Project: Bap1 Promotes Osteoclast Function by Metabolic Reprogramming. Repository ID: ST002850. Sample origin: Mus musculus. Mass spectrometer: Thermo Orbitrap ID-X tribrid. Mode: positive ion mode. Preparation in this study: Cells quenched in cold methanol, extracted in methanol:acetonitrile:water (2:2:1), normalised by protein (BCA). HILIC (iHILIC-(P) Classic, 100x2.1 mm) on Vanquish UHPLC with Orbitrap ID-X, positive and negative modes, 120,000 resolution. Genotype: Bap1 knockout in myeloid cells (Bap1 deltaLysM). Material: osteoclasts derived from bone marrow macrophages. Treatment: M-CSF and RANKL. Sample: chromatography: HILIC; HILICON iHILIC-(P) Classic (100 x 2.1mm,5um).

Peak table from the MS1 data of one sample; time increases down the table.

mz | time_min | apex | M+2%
117.102 | 14.18 | 2.5e3 | -
442.839 | 14.21 | 3.7e3 | -
182.092 | 14.25 | 3.7e3 | -
132.077 | 14.28 | 2.0e4 | -
194.085 | 14.28 | 1.6e4 | -
376.893 | 14.28 | 7.9e3 | -
180.065 | 14.28 | 2.9e3 | -
139.123 | 14.28 | 2.7e3 | -
146.027 | 14.31 | 2.8e3 | -
552.845 | 14.31 | 2.8e3 | -
121.065 | 14.31 | 2.8e3 | -
275.988 | 14.31 | 2.6e3 | -
111.080 | 14.34 | 7.1e3 | -
115.070 | 14.34 | 3.0e3 | -
415.902 | 14.34 | 2.6e3 | -
144.982 | 14.38 | 1.6e5 | -
198.953 | 14.38 | 9.5e4 | -
115.087 | 14.38 | 4.9e4 | -
90.091 | 14.38 | 3.2e4 | -
508.286 | 14.38 | 1.1e4 | -
183.113 | 14.38 | 3.0e3 | -
194.085 | 14.41 | 1.6e4 | -
382.903 | 14.41 | 3.0e3 | -
658.783 | 14.41 | 2.9e3 | -
146.071 | 14.41 | 2.5e3 | -
300.202 | 14.44 | 3.7e3 | -
138.103 | 14.44 | 3.0e3 | -
105.034 | 14.44 | 2.7e3 | -
339.193 | 14.47 | 5.2e3 | -
508.787 | 14.47 | 4.4e3 | -
108.044 | 14.47 | 3.2e3 | -
167.048 | 14.47 | 3.0e3 | -
218.949 | 14.47 | 2.9e3 | -
186.124 | 14.47 | 2.7e3 | -
441.271 | 14.47 | 2.7e3 | -
126.103 | 14.47 | 2.5e3 | -
114.066 | 14.54 | 6.2e4 | -
141.113 | 14.54 | 5.1e3 | -
171.113 | 14.57 | 6.3e4 | -
214.927 | 14.57 | 2.8e3 | -
274.944 | 14.57 | 2.6e3 | -
199.152 | 14.57 | 2.6e3 | -
252.144 | 14.57 | 2.5e3 | -
136.062 | 14.60 | 5.1e4 | -
181.097 | 14.60 | 3.8e3 | -
157.028 | 14.60 | 3.7e3 | -
125.038 | 14.60 | 3.2e3 | -
172.133 | 14.60 | 3.0e3 | -
220.133 | 14.60 | 2.9e3 | -
540.822 | 14.60 | 2.6e3 | -
111.080 | 14.64 | 6.8e3 | -
460.849 | 14.64 | 3.7e3 | -
162.076 | 14.64 | 3.3e3 | -
98.071 | 14.67 | 1.4e5 | -
195.088 | 14.67 | 3.3e3 | -
88.051 | 14.67 | 2.5e3 | -
158.961 | 14.70 | 3.0e4 | -
165.066 | 14.70 | 2.8e3 | -
103.054 | 14.70 | 2.6e3 | -
74.096 | 14.73 | 5.7e4 | -
193.108 | 14.77 | 3.2e3 | -
167.107 | 14.77 | 2.9e3 | -
119.086 | 14.77 | 2.8e3 | -
137.050 | 14.80 | 2.8e3 | -
315.971 | 14.80 | 2.7e3 | -
114.066 | 14.83 | 6.3e4 | -
197.117 | 14.83 | 3.4e3 | -
170.093 | 14.83 | 2.7e3 | -
171.113 | 14.87 | 6.1e4 | -
401.248 | 14.87 | 2.5e3 | -
161.096 | 14.90 | 3.9e3 | -
146.027 | 14.90 | 3.3e3 | -
179.061 | 14.90 | 3.3e3 | -
220.133 | 14.90 | 3.0e3 | -
215.128 | 14.90 | 2.6e3 | -
173.092 | 14.90 | 2.6e3 | -
167.093 | 14.93 | 2.8e3 | -
314.928 | 14.93 | 2.7e3 | -
125.060 | 14.93 | 2.7e3 | -
618.790 | 14.93 | 2.7e3 | -
139.112 | 14.93 | 2.6e3 | -
111.080 | 14.96 | 7.1e3 | -
193.122 | 14.96 | 3.6e3 | -
103.131 | 14.96 | 3.2e3 | -
204.138 | 14.96 | 3.1e3 | -
212.164 | 14.96 | 3.1e3 | -
427.378 | 15.00 | 3.2e3 | -
313.176 | 15.00 | 3.0e3 | -
117.102 | 15.00 | 2.8e3 | -
199.133 | 15.00 | 2.6e3 | -
136.062 | 15.03 | 5.1e4 | -
74.097 | 15.03 | 2.9e3 | -
213.149 | 15.03 | 2.8e3 | -
101.060 | 15.03 | 2.7e3 | -
150.103 | 15.03 | 2.7e3 | -
198.953 | 15.06 | 9.1e4 | -
171.113 | 15.06 | 6.2e4 | -
90.091 | 15.06 | 3.0e4 | -
143.118 | 15.06 | 3.2e3 | -
119.060 | 15.06 | 2.9e3 | -
210.113 | 15.06 | 2.7e3 | -
161.071 | 15.09 | 3.2e3 | -
332.185 | 15.09 | 2.8e3 | -
166.123 | 15.09 | 2.8e3 | -
137.107 | 15.09 | 2.7e3 | -
215.147 | 15.09 | 2.7e3 | -
136.062 | 15.13 | 5.2e4 | -
102.128 | 15.13 | 3.3e4 | -
202.925 | 15.13 | 7.3e3 | -
111.080 | 15.13 | 6.8e3 | -
140.093 | 15.13 | 2.5e3 | -
198.001 | 15.16 | 5.4e3 | -
184.133 | 15.16 | 3.1e3 | -
213.095 | 15.16 | 2.7e3 | -
114.066 | 15.19 | 5.8e4 | -
169.076 | 15.19 | 4.0e3 | -
215.128 | 15.19 | 2.9e3 | -
99.067 | 15.19 | 2.7e3 | -
150.055 | 15.19 | 2.7e3 | -
180.113 | 15.19 | 2.5e3 | -
291.272 | 15.19 | 2.5e3 | -
278.694 | 15.22 | 1.8e4 | -
199.987 | 15.22 | 3.0e3 | -
131.118 | 15.25 | 5.1e4 | -
476.852 | 15.25 | 3.7e3 | -
173.082 | 15.25 | 3.4e3 | -
274.274 | 15.25 | 3.1e3 | -
302.855 | 15.25 | 3.0e3 | -
96.081 | 15.25 | 3.0e3 | -
252.144 | 15.25 | 2.9e3 | -
99.044 | 15.25 | 2.8e3 | -
171.113 | 15.29 | 6.0e4 | -
136.062 | 15.29 | 5.3e4 | -
518.841 | 15.29 | 3.0e3 | -
198.953 | 15.32 | 9.2e4 | -
158.961 | 15.32 | 3.1e4 | -
125.096 | 15.32 | 4.8e3 | -
640.785 | 15.32 | 3.3e3 | -
104.037 | 15.32 | 2.9e3 | -
162.066 | 15.32 | 2.7e3 | -
102.128 | 15.35 | 3.1e4 | -
100.076 | 15.35 | 3.0e4 | -
111.080 | 15.35 | 4.5e3 | -
119.040 | 15.35 | 3.4e3 | -
456.827 | 15.35 | 2.7e3 | -
115.087 | 15.38 | 3.8e4 | -
114.066 | 15.45 | 5.2e4 | -
126.077 | 15.45 | 8.6e3 | -
224.950 | 15.45 | 2.7e3 | -
142.098 | 15.45 | 2.7e3 | -
415.902 | 15.48 | 2.9e3 | -
102.066 | 15.48 | 2.9e3 | -
540.823 | 15.48 | 2.7e3 | -
90.091 | 15.51 | 3.2e4 | -
176.976 | 15.51 | 3.7e3 | -
132.077 | 15.54 | 3.7e3 | -
299.258 | 15.54 | 2.8e3 | -
115.087 | 15.57 | 5.4e4 | -
726.845 | 15.57 | 3.5e3 | -
355.954 | 15.57 | 3.0e3 | -
411.918 | 15.57 | 2.8e3 | -
125.060 | 15.57 | 2.8e3 | -
105.034 | 15.57 | 2.6e3 | -
125.038 | 15.61 | 2.7e3 | -
74.097 | 15.67 | 7.6e4 | -
114.066 | 15.67 | 5.1e4 | -
119.086 | 15.67 | 2.9e3 | -
146.980 | 15.70 | 9.8e4 | -
170.092 | 15.70 | 3.2e3 | -
173.479 | 15.74 | 1.1e4 | -
111.080 | 15.74 | 7.2e3 | -
212.101 | 15.74 | 3.1e3 | -
748.828 | 15.80 | 2.6e3 | -
74.096 | 15.86 | 7.4e4 | -
171.113 | 15.86 | 6.7e4 | -
176.093 | 15.86 | 5.2e4 | -
151.097 | 15.86 | 1.5e4 | -
